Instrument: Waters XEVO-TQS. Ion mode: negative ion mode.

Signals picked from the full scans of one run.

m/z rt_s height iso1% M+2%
510.261 230 2.7e6 - -
628.606 230 2.3e6 - -
274.786 230 2.3e6 - -
96.980 230 2.0e6 - -
186.651 230 1.9e6 - -
430.510 232 6.9e6 - -
432.815 232 2.7e6 - -
371.882 235 7.0e6 - -
371.370 235 6.7e6 - -
372.202 235 5.2e6 - -
431.086 235 4.9e6 - -
431.599 235 3.3e6 - -
448.816 235 3.2e6 - -
431.855 235 2.2e6 - -
551.480 235 2.0e6 - -
293.604 237 7.3e6 - -
294.756 237 6.2e6 - -
286.883 237 2.4e6 - -
155.480 237 2.3e6 - -
628.222 237 2.1e6 - -
551.032 237 2.0e6 - -
371.242 239 7.7e6 - -
508.149 239 4.3e6 - -
552.568 239 2.6e6 - -
286.755 239 2.4e6 - -
157.081 239 2.3e6 - -
313.317 239 2.3e6 - -
274.978 239 2.1e6 - -
551.608 239 2.0e6 - -
551.544 241 2.4e6 - -
313.189 241 2.0e6 - -
312.165 243 6.6e6 - -
96.724 243 2.5e6 - -
373.226 243 2.0e6 - -
449.008 247 3.6e6 - -
448.688 247 3.4e6 - -
262.817 247 2.2e6 - -
412.269 249 1.9e6 - -
234.143 251 5.4e6 - -
235.231 251 2.3e6 - -
509.941 251 2.2e6 - -
294.244 253 4.5e6 - -
313.637 253 3.9e6 - -
156.441 253 2.5e6 - -
156.569 253 2.5e6 - -
155.416 253 2.2e6 - -
186.651 253 2.1e6 - -
95.316 253 1.9e6 - -
293.732 255 7.8e6 - -
550.008 255 2.8e6 - -
373.738 255 2.4e6 - -
628.478 257 3.0e6 - -
448.944 257 2.3e6 - -
187.035 257 2.0e6 - -
208.477 259 2.2e6 - -
208.413 259 2.1e6 - -
510.389 261 2.8e6 - -
254.944 263 3.2e6 - -
214.301 263 2.5e6 - -
628.094 263 2.4e6 - -
373.162 263 2.3e6 - -
551.032 263 2.2e6 - -
274.274 263 1.9e6 - -
312.549 265 7.9e6 - -
233.503 265 7.6e6 - -
311.845 265 6.9e6 - -
171.034 265 3.2e6 - -
295.140 265 2.8e6 - -
215.133 265 2.3e6 - -
551.480 265 2.2e6 - -
431.151 267 3.8e6 - -
432.367 267 3.1e6 - -
431.983 267 2.5e6 - -
552.760 267 2.3e6 - -
431.407 269 3.2e6 - -
510.517 269 3.2e6 - -
432.687 269 2.6e6 - -
312.037 271 5.1e6 - -
313.445 271 2.9e6 - -
509.301 271 2.9e6 - -
432.175 271 2.9e6 - -
432.047 271 2.4e6 - -
449.072 271 2.0e6 - -
295.268 271 1.9e6 - -
432.303 273 2.4e6 - -
217.245 273 2.3e6 - -
210.717 273 2.2e6 - -
432.239 275 2.8e6 - -
170.906 275 2.3e6 - -
508.213 277 7.0e6 - -
448.560 277 5.3e6 - -
510.645 277 4.3e6 - -
509.045 277 4.2e6 - -
448.816 277 3.2e6 - -
432.879 277 3.0e6 - -
510.837 277 2.5e6 - -
551.736 277 2.1e6 - -
274.594 277 2.0e6 - -
293.924 279 5.9e6 - -
216.861 281 6.0e6 - -
